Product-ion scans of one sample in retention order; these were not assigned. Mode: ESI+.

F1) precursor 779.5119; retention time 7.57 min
90.9746 (6), 128.9549 (5), 216.9223 (5), 226.9518 (13), 255.2354 (7), 305.2451 (21), 310.9306 (5), 507.2771 (34), 508.2773 (20), 509.2803 (11), 750.4556 (30), 750.9550 (19), 751.4606 (9), 775.5193 (5), 776.5288 (8), 777.5000 (6), 779.5132 (999)

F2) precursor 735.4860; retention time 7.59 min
133.0837 (7), 158.9635 (10), 200.9514 (18), 226.9536 (8), 305.2459 (13), 307.2649 (7), 706.4297 (22), 706.9288 (16), 709.7643 (8), 731.4838 (6), 732.5135 (11), 733.4569 (9), 733.5018 (8), 735.4874 (999)

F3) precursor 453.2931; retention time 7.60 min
453.2925 (999)

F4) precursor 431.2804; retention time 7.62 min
90.9779 (136), 158.9650 (264), 226.9516 (121), 311.3002 (110), 429.2666 (127), 431.2796 (999)

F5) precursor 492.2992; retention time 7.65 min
90.9770 (104), 128.9548 (71), 135.1143 (85), 151.1066 (69), 255.2318 (813), 256.2404 (205), 492.2964 (999)

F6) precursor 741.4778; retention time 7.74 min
128.9524 (19), 158.9675 (9), 200.9538 (30), 216.9248 (13), 226.9558 (16), 264.9263 (11), 336.9255 (10), 672.4074 (23), 713.4459 (33), 738.4539 (263), 738.9577 (312), 739.4568 (117), 739.9616 (50), 741.4736 (999)

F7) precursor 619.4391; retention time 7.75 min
287.9454 (6), 289.9435 (7), 290.9306 (6), 292.9235 (5), 311.9474 (5), 331.9520 (15), 333.9483 (7), 349.9638 (6), 351.9587 (11), 353.9555 (7), 373.9675 (7), 393.9706 (32), 395.9630 (7), 413.9769 (25), 415.9755 (21), 455.9891 (24), 457.9832 (10), 475.9941 (30), 477.9889 (42), 540.0070 (129), 541.0117 (12), 558.0162 (53), 596.6927 (7), 597.0208 (9), 597.3582 (5), 619.4392 (999)

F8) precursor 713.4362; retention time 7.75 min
133.0848 (25), 200.9529 (14), 283.2621 (17), 304.9046 (11), 307.2592 (14), 626.3882 (13), 647.4020 (16), 710.4362 (14), 711.4442 (27), 713.4351 (999)

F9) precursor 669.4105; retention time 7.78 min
95.0870 (6), 128.9499 (8), 158.9631 (6), 200.9517 (15), 216.9205 (10), 226.9545 (9), 307.2604 (19), 413.2581 (6), 626.3777 (7), 666.4028 (5), 669.4109 (999)

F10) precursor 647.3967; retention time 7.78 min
307.2630 (18), 647.3968 (999)

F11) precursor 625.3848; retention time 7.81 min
269.9362 (11), 289.9407 (13), 307.2640 (12), 331.9530 (18), 351.9614 (11), 393.9684 (32), 413.9755 (25), 415.9704 (19), 455.9843 (22), 475.9917 (40), 477.9887 (56), 540.0049 (106), 541.0068 (25), 558.0163 (37), 622.0280 (967), 623.0322 (260), 625.3840 (999)

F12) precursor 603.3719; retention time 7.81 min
307.2621 (13), 603.3711 (999)

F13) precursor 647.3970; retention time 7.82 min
581.3588 (860), 581.8591 (574), 582.3607 (283), 647.3954 (999)

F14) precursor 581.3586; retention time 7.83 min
307.2645 (12), 581.3582 (999)

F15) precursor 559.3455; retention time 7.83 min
95.0839 (6), 307.2639 (18), 559.3452 (999)

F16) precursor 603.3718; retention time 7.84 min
90.9753 (5), 133.0838 (7), 158.9623 (6), 200.9528 (18), 216.9233 (7), 307.2651 (14), 537.3323 (60), 537.8320 (36), 538.3361 (11), 559.3463 (5), 601.3882 (8), 603.3713 (999)

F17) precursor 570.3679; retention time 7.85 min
81.0692 (19), 89.0595 (17), 95.0862 (22), 121.1007 (13), 133.0857 (22), 243.1207 (12), 275.1466 (21), 307.2643 (69), 308.2676 (25), 393.2143 (12), 419.2227 (13), 481.2596 (11), 537.3322 (999), 537.8348 (521), 538.3342 (209), 538.8397 (28), 567.3293 (14)

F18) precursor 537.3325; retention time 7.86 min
95.0851 (6), 307.2623 (17), 308.2681 (5), 537.3314 (999)

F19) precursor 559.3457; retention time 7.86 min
307.2645 (12), 559.3448 (999)

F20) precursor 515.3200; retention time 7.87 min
89.0614 (8), 95.0852 (8), 133.0862 (7), 307.2638 (21), 308.2656 (6), 515.3185 (999)

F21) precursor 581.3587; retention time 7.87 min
158.9653 (31), 307.2633 (46), 515.3181 (463), 515.8207 (293), 516.3235 (55), 581.3577 (999)

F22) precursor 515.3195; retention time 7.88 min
307.2625 (16), 515.3186 (999)

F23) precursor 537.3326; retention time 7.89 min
200.9499 (33), 307.2633 (20), 471.2986 (25), 471.7939 (38), 534.3219 (11), 537.3315 (999)

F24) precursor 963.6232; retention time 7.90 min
963.6232 (999)

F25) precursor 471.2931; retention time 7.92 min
95.0858 (20), 123.1178 (21), 200.9515 (22), 468.2845 (22), 471.2930 (999)

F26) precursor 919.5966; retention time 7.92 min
919.5965 (999)

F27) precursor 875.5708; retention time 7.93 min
875.5707 (999)

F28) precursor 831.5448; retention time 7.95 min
831.5448 (999)

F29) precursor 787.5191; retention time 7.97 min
787.5185 (999)

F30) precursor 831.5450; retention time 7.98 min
226.9510 (10), 831.5450 (999)

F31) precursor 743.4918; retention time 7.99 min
743.4913 (999)

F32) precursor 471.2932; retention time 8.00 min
64.9797 (21), 80.9479 (30), 81.0698 (23), 184.1084 (22), 200.9504 (21), 307.2674 (77), 471.2914 (999)

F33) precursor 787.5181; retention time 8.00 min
158.9665 (11), 226.9534 (15), 310.9313 (10), 326.9042 (6), 378.9207 (6), 468.8411 (6), 785.5101 (9), 787.5184 (999)

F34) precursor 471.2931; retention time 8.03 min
200.9559 (167), 471.2969 (999)

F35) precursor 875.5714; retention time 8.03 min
875.5703 (999)

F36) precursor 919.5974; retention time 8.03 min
158.9642 (16), 200.9536 (8), 226.9540 (23), 304.2615 (13), 307.2669 (11), 378.9106 (10), 644.0277 (6), 787.5186 (40), 788.5191 (14), 917.5775 (9), 919.5980 (999)

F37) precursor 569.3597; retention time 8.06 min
283.2630 (17), 567.3875 (999), 569.3597 (366)

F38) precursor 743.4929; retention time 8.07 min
743.4926 (999)

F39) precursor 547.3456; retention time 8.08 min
283.2638 (34), 307.2596 (18), 545.4056 (6), 547.3455 (999)

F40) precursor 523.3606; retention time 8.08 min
283.2637 (80), 284.2672 (12), 523.3613 (999)

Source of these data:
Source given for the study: Marine Sediment
Mass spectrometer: impact
Material: marine reef sediment
Extract: 50% methanol
Method: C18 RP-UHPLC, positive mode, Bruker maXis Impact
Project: SEED Sediment Samples Dec 2018
Tags: Marine Sediment, Reef, Soil
